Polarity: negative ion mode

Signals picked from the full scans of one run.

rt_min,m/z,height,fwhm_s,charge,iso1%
3.95,921.092,2.0e2,4,-,-
3.95,753.014,1.5e2,4,-,-
3.95,712.053,1.4e2,4,-,-
3.95,864.161,1.1e2,5,-,-
3.95,880.156,8.1e1,4,-,-
3.95,734.010,8.1e1,3,-,-
3.95,607.111,8.0e1,4,-,-
3.96,923.083,1.1e2,7,-,-
4.03,305.775,5.8e1,8,-,-
4.03,240.858,4.1e1,20,-,-
4.05,1153.230,3.3e2,5,1,75
4.05,625.120,1.3e2,4,-,-
4.06,755.181,6.2e1,8,-,-
4.13,865.164,5.1e1,9,-,-
4.15,303.777,4.4e1,27,-,-
4.17,304.774,6.9e1,57,-,-
4.17,308.775,5.7e1,58,-,-
4.17,310.775,3.9e1,12,-,-
4.23,593.130,1.7e4,4,1,11
4.23,1187.277,8.6e2,4,-,-
4.23,695.056,7.5e2,5,-,-
4.23,402.076,7.2e2,6,-,-
4.23,739.022,6.3e2,4,-,-
4.23,741.043,5.1e2,6,-,-
4.23,736.021,4.2e2,4,-,-
4.23,697.054,3.7e2,5,-,-
4.23,738.021,3.5e2,4,-,-
4.23,733.019,3.1e2,4,-,-
4.23,796.975,2.4e2,5,1,36
4.23,735.025,2.4e2,5,-,-
4.23,743.044,1.7e2,4,-,-
4.23,688.049,1.5e2,4,-,-
4.23,693.055,1.3e2,5,-,-
4.23,692.051,1.2e2,5,-,-
4.23,800.973,1.0e2,5,-,-
4.23,844.967,8.9e1,4,-,-
4.23,863.898,8.5e1,6,-,-
4.23,864.898,8.3e1,6,-,-
4.23,791.942,6.9e1,7,-,-
4.23,834.953,6.7e1,4,-,-
4.23,820.974,4.4e1,5,-,-
4.25,794.951,9.3e1,6,-,-
4.27,721.008,1.0e2,4,-,-
4.27,677.103,1.0e2,4,-,-
4.27,591.115,4.8e1,5,-,-
4.30,623.140,1.4e3,3,1,38
4.32,739.187,8.0e1,4,-,-
4.34,609.126,2.5e2,6,1,37
4.37,402.077,1.3e2,3,-,-
4.46,609.125,2.5e2,4,-,-
4.46,306.773,6.7e1,54,-,-
4.46,302.778,6.6e1,37,-,-
4.49,307.775,5.6e1,31,-,-
4.51,304.777,6.6e1,17,-,-
4.56,874.921,3.9e1,7,-,-
4.56,250.935,3.8e1,16,-,-
4.57,679.062,1.2e3,3,1,31
4.57,723.025,1.0e3,5,-,-
4.57,725.048,8.5e2,4,-,-
4.57,721.026,7.7e2,3,-,-
4.57,720.028,6.7e2,4,-,-
4.57,722.028,6.1e2,4,-,-
4.57,717.026,5.2e2,4,-,-
4.57,719.027,4.4e2,4,-,-
4.57,780.979,2.6e2,3,1,38
4.57,718.043,2.6e2,3,-,-
4.57,672.057,2.2e2,3,-,-
4.57,676.055,1.6e2,3,-,-
4.57,824.955,1.4e2,3,-,-
4.57,828.979,1.2e2,5,-,-
4.57,802.992,9.6e1,3,-,-
4.57,784.975,9.2e1,5,-,-
4.57,850.901,8.7e1,4,-,-
4.57,818.948,8.5e1,3,-,-
4.57,791.992,8.1e1,4,1,55
4.57,751.020,7.4e1,4,-,-
4.57,591.107,5.9e1,8,-,-
4.59,577.135,2.6e4,3,1,28
4.63,303.776,3.6e1,10,-,-
4.64,607.146,6.7e2,4,1,36
4.64,463.072,3.1e2,5,-,-
4.68,533.279,1.0e2,4,-,-
4.68,301.778,3.7e1,14,-,-
4.69,304.772,6.5e1,5,-,-
4.69,303.772,4.6e1,9,-,-
4.74,305.775,6.0e1,57,-,-
4.76,389.110,2.1e2,4,-,-
4.85,735.046,3.3e2,3,-,-
4.85,224.057,1.8e2,5,-,-
4.85,737.044,1.7e2,3,-,-
4.85,396.995,9.4e1,4,-,-
4.85,586.878,8.2e1,5,-,-
4.85,728.045,7.7e1,3,-,-
4.85,483.971,6.6e1,3,-,-
4.86,440.984,1.2e2,5,-,-
4.86,164.042,5.3e1,5,-,-
4.88,223.052,4.2e2,9,-,-
4.88,533.277,7.8e1,5,-,-
4.93,133.008,9.4e1,4,-,-
4.93,307.778,4.8e1,41,-,-
4.95,304.776,7.3e1,24,-,-
5.00,302.776,7.1e1,31,-,-
5.02,301.774,4.2e1,7,-,-
5.05,574.959,9.6e1,5,-,-
5.07,447.071,2.9e3,6,-,-
5.07,448.084,1.0e3,4,1,26
5.07,549.001,4.3e2,3,-,-
5.07,592.966,2.3e2,3,-,-
5.07,572.950,1.3e2,4,-,-
5.07,445.063,1.2e2,4,-,-
5.07,586.967,9.6e1,6,-,-
5.07,573.955,9.4e1,3,-,-
5.07,571.955,8.9e1,3,-,-
5.07,568.962,8.6e1,4,-,-
5.12,146.893,4.9e1,148,-,-
5.17,308.773,5.5e1,28,-,-
5.20,303.773,4.5e1,12,-,-
5.22,300.777,3.8e1,10,-,-
5.29,419.119,6.8e1,4,-,-
5.31,240.858,4.4e1,26,-,-
5.39,306.774,6.4e1,41,-,-
5.41,305.777,5.1e1,22,-,-
5.48,305.773,4.7e1,11,-,-
5.48,310.771,4.6e1,11,-,-
5.58,302.774,7.2e1,31,-,-
5.63,308.768,5.2e1,11,-,-
5.66,302.777,7.1e1,17,-,-
5.68,307.774,4.7e1,35,-,-
5.78,300.779,4.3e1,8,-,-
5.80,308.773,5.9e1,49,-,-
5.85,305.770,4.9e1,18,-,-
5.90,734.266,4.0e1,8,-,-
5.95,302.772,6.7e1,6,-,-
5.99,298.786,4.2e1,12,-,-
6.00,301.778,3.8e1,30,-,-
6.04,240.859,4.1e1,26,-,-
6.07,305.777,5.1e1,12,-,-
6.14,302.779,6.0e1,18,-,-
6.16,303.775,4.7e1,50,-,-
6.19,302.773,5.5e1,9,-,-
6.26,310.773,4.4e1,20,-,-
6.33,301.776,4.0e1,8,-,-
6.45,455.216,3.9e1,4,-,-
6.48,304.775,7.2e1,52,-,-
6.48,306.774,6.8e1,34,-,-
6.48,144.891,4.7e1,88,-,-
6.50,162.886,2.0e2,483,-,-
6.53,303.771,3.6e1,24,-,-
6.62,307.771,4.0e1,13,-,-
6.68,300.778,3.9e1,6,-,-
6.72,302.774,6.0e1,17,-,-
6.75,306.771,5.8e1,9,-,-
6.79,310.779,4.1e1,10,-,-
6.85,304.775,7.0e1,20,-,-
6.85,306.775,6.2e1,34,-,-
6.87,158.886,9.3e1,133,-,-
6.87,305.777,5.6e1,5,-,-
6.89,308.772,5.9e1,59,-,-
6.89,300.782,3.7e1,13,-,-
6.92,161.887,1.0e2,444,-,-
6.96,146.894,4.9e1,56,-,-
7.04,300.778,3.8e1,10,-,-
7.06,304.773,7.1e1,17,-,-
7.14,307.773,5.1e1,26,-,-
7.18,305.775,5.6e1,33,-,-
7.21,240.861,4.0e1,9,-,-
7.24,270.857,3.8e1,26,-,-
7.30,310.773,3.9e1,8,-,-
7.43,303.774,4.3e1,6,-,-
7.48,302.773,5.8e1,11,-,-
7.52,301.776,3.7e1,4,-,-
7.55,305.779,5.5e1,4,-,-
7.62,302.777,6.1e1,44,-,-
7.64,300.782,4.1e1,12,-,-
7.69,307.775,5.4e1,31,-,-
7.69,305.773,5.3e1,33,-,-
7.69,240.860,3.9e1,15,-,-
7.70,303.774,3.9e1,24,-,-
7.75,164.887,1.2e2,473,-,-
7.87,364.712,3.7e1,20,-,-
7.89,146.893,5.7e1,79,-,-
7.92,240.856,4.2e1,48,-,-
7.96,310.774,3.8e1,29,-,-
8.04,306.775,5.1e1,10,-,-
8.11,308.777,4.6e1,19,-,-
8.11,144.890,4.0e1,28,-,-
8.13,300.786,3.7e1,16,-,-
8.15,307.772,4.0e1,11,-,-
8.20,300.777,3.7e1,15,-,-
8.21,302.773,4.8e1,23,-,-
8.26,306.775,5.6e1,13,-,-
8.33,308.773,4.5e1,57,-,-
8.45,307.778,3.8e1,17,-,-
8.45,202.886,3.8e1,39,-,-
8.47,143.894,4.1e1,78,-,-
8.50,302.778,5.3e1,21,-,-
8.57,146.894,5.1e1,31,-,-
8.59,306.775,4.5e1,9,-,-
8.62,305.775,5.5e1,32,-,-
8.69,304.775,6.4e1,40,-,-
8.71,158.887,8.9e1,169,-,-
8.71,306.771,5.3e1,30,-,-
8.71,270.855,3.6e1,14,-,-
8.95,306.774,4.9e1,33,-,-
8.95,305.771,4.2e1,16,-,-
9.00,240.856,5.0e1,12,-,-
9.00,308.777,4.2e1,16,-,-
9.03,302.778,4.3e1,24,-,-
9.05,146.894,4.9e1,26,-,-
9.06,144.890,3.9e1,44,-,-
9.15,304.775,5.1e1,53,-,-
9.17,308.769,3.9e1,15,-,-
9.20,305.775,4.2e1,75,-,-
9.20,240.860,3.7e1,10,-,-
9.23,200.884,4.1e1,21,-,-
9.25,302.778,4.4e1,5,-,-
9.32,308.771,3.9e1,16,-,-
9.40,308.777,3.9e1,18,-,-
9.44,302.778,4.9e1,10,-,-
9.51,302.773,4.7e1,21,-,-
9.57,200.885,4.9e1,11,-,-
9.69,146.892,5.0e1,40,-,-
9.78,306.777,4.5e1,22,-,-
9.81,200.884,4.1e1,7,-,-
9.88,304.772,4.7e1,24,-,-
9.93,200.888,4.8e1,18,-,-
10.00,144.891,3.7e1,32,-,-
10.02,240.855,3.9e1,7,-,-
10.02,306.772,3.9e1,13,-,-
10.02,304.779,3.7e1,9,-,-
10.03,159.888,1.0e2,134,-,-
10.07,308.775,4.0e1,31,-,-
10.15,146.894,4.2e1,27,-,-
10.24,200.886,5.7e1,21,-,-
10.27,302.774,4.2e1,14,-,-
10.29,306.775,3.9e1,16,-,-
10.34,202.886,3.7e1,24,-,-
10.36,304.773,3.9e1,9,-,-
10.54,202.888,3.6e1,10,-,-
11.27,146.892,3.7e1,74,-,-
11.68,265.139,1.1e2,18,-,-
11.78,202.884,4.1e1,14,-,-
12.04,202.887,3.9e1,7,-,-
12.19,100.931,3.8e1,12,-,-
12.74,161.885,4.2e1,13,-,-
12.79,202.886,4.3e1,89,-,-
12.89,485.268,1.1e2,23,1,33
12.99,161.887,4.1e1,32,-,-
13.09,159.888,5.7e1,102,-,-
13.26,485.267,4.9e1,19,-,-
13.28,309.164,6.0e1,20,-,-
13.71,161.888,4.0e1,62,-,-
13.74,164.884,4.6e1,18,-,-
13.74,174.860,3.7e1,6,-,-
13.83,200.885,1.1e2,238,-,-
13.83,156.889,4.2e1,71,-,-
13.88,164.888,4.3e1,9,-,-
14.52,655.400,4.3e1,5,-,-
14.64,353.188,5.3e1,17,-,-
14.68,161.885,3.7e1,42,-,-
14.86,156.892,4.4e1,14,-,-
14.86,240.857,4.0e1,14,-,-
14.88,180.934,8.3e1,26,-,-
14.91,160.927,6.0e1,28,-,-
14.91,198.890,5.2e1,44,-,-
14.98,158.933,4.9e1,17,-,-
14.98,178.937,4.5e1,28,-,-
15.00,238.861,4.4e1,9,-,-
15.07,200.884,4.8e1,8,-,-
15.10,161.888,4.5e1,59,-,-
15.12,156.889,4.7e1,57,-,-
15.13,242.862,4.2e1,10,-,-
15.20,240.862,5.4e1,38,-,-
15.25,164.887,4.1e1,78,-,-
15.29,238.858,4.6e1,19,-,-
15.34,713.161,4.5e1,24,1,70
15.36,116.922,2.9e2,150,-,-
15.36,164.889,4.5e1,35,-,-
15.42,159.887,5.4e1,73,-,-
15.44,158.888,4.0e1,64,-,-
15.58,325.173,3.7e1,15,-,-
15.66,925.208,5.6e1,20,-,-
15.68,713.167,6.0e1,13,-,-
15.68,238.860,3.9e1,28,-,-
15.68,714.161,3.7e1,27,-,-
15.75,355.145,6.2e1,8,-,-
15.75,357.149,4.3e1,5,-,-
15.78,713.160,6.1e1,45,-,-
15.97,113.922,4.6e1,123,-,-
15.98,925.205,5.4e1,19,-,-
16.15,926.201,3.9e1,47,-,-
16.17,134.890,4.5e1,81,-,-
16.22,117.922,7.0e1,144,-,-
16.24,115.914,4.5e2,170,-,-
16.36,199.844,6.4e1,46,-,-
16.41,182.980,3.6e1,17,-,-
16.43,200.850,1.4e2,76,-,-
16.44,925.211,4.9e1,15,1,72
16.48,100.929,2.6e2,139,-,-
16.48,101.930,5.1e1,101,-,-
16.48,201.850,3.9e1,12,-,-
16.56,713.160,4.6e1,12,-,-
16.58,182.984,3.7e1,8,-,-
16.63,182.982,5.0e1,70,-,-
16.82,199.842,4.7e1,14,-,-
17.07,199.843,4.5e1,22,-,-
17.07,278.977,4.1e1,12,-,-
17.11,925.200,7.0e1,38,1,64
17.12,293.170,1.3e2,38,-,-
17.21,713.161,5.9e1,38,-,-
17.48,713.163,5.7e1,23,1,64
17.50,691.510,4.2e1,9,-,-
17.53,925.202,8.1e1,32,-,-
17.53,485.268,4.9e1,15,-,-
17.60,278.974,3.9e1,17,-,-
17.62,805.605,4.1e1,7,-,-
17.63,167.874,4.7e1,8,-,-
17.69,520.896,7.3e1,7,-,-
17.69,129.971,4.2e1,7,-,-
17.70,316.939,1.0e2,8,-,-
17.70,588.875,6.3e1,6,-,-
17.70,452.909,6.1e1,6,-,-
17.70,656.858,4.2e1,9,-,-
17.70,144.917,3.6e1,10,-,-
17.72,112.980,2.5e2,74,-,-
17.72,180.969,4.7e1,7,-,-
17.74,248.953,1.1e2,6,-,-
17.74,468.881,4.4e1,5,-,-
17.74,691.516,4.3e1,11,-,-
17.75,158.906,9.5e1,7,-,-
17.77,169.870,4.4e1,16,-,-
17.82,270.856,7.7e1,5,-,-
17.84,492.701,7.0e1,4,-,-
17.91,307.846,5.8e1,8,-,-
17.92,102.944,8.8e1,12,-,-
17.92,602.591,4.4e1,8,-,-
17.94,435.652,7.0e1,11,-,-
17.94,482.664,4.6e1,12,-,-
17.94,754.472,3.8e1,8,-,-
17.94,216.820,3.7e1,21,-,-
17.96,479.668,4.2e1,9,-,-
17.96,336.848,4.0e1,12,-,-
17.97,567.610,6.0e1,12,-,-
17.97,377.718,5.3e1,9,-,-
17.97,708.489,5.3e1,9,-,-
17.97,144.891,4.6e1,12,-,-
17.97,582.556,4.2e1,8,-,-
17.97,215.819,4.0e1,17,-,-
17.97,143.893,3.7e1,24,-,-
17.99,668.499,6.8e1,9,-,-
17.99,358.706,6.6e1,16,-,-
17.99,522.602,6.5e1,10,-,-
17.99,146.893,6.2e1,27,-,-
17.99,713.489,5.3e1,11,-,-
17.99,579.547,3.9e1,13,-,-
18.01,361.704,8.6e1,18,-,-
18.01,521.594,8.0e1,14,-,-
18.01,363.707,7.9e1,30,-,-
18.01,357.704,6.6e1,26,-,-
18.01,301.774,6.4e1,7,-,-
18.01,190.881,6.2e1,16,-,-
18.01,587.552,5.7e1,13,-,-
18.01,356.710,5.0e1,19,-,-
18.01,546.591,4.4e1,7,-,-
18.01,188.881,4.4e1,22,-,-
18.01,408.699,4.4e1,24,-,-
18.01,816.392,4.3e1,9,-,-
18.01,544.586,4.3e1,14,-,-
18.01,217.819,4.1e1,29,-,-
18.01,355.704,4.0e1,12,-,-
18.03,304.775,1.9e2,37,-,-
18.03,305.775,1.5e2,32,-,-
18.03,307.776,1.2e2,31,-,-
18.03,303.774,1.2e2,22,-,-
18.03,448.664,1.0e2,7,-,-
18.03,519.597,9.7e1,8,-,-
18.03,310.776,9.0e1,15,-,-
18.03,360.706,8.8e1,42,-,-
18.03,359.704,8.6e1,12,-,-
18.03,364.713,8.3e1,10,-,-
18.03,445.663,7.0e1,20,-,-
18.03,589.553,6.7e1,14,-,-
18.03,406.701,6.6e1,7,-,-
18.03,597.550,6.5e1,11,-,-
18.03,358.711,6.4e1,23,-,-
18.03,516.594,5.9e1,19,-,-
18.03,743.481,5.2e1,8,-,-
18.03,739.450,5.2e1,8,-,-
18.03,658.484,4.6e1,4,-,-
18.03,503.589,4.5e1,7,-,-
18.03,783.418,4.4e1,9,-,-
18.03,187.881,4.1e1,10,-,-
18.03,393.697,3.7e1,10,-,-
18.04,308.773,1.3e2,21,-,-
18.04,446.660,8.7e1,13,-,-
18.04,362.707,8.5e1,29,-,-
18.04,444.661,7.7e1,8,-,-
18.04,596.547,7.1e1,14,-,-
18.04,664.490,6.8e1,8,-,-
18.04,445.670,6.5e1,8,-,-
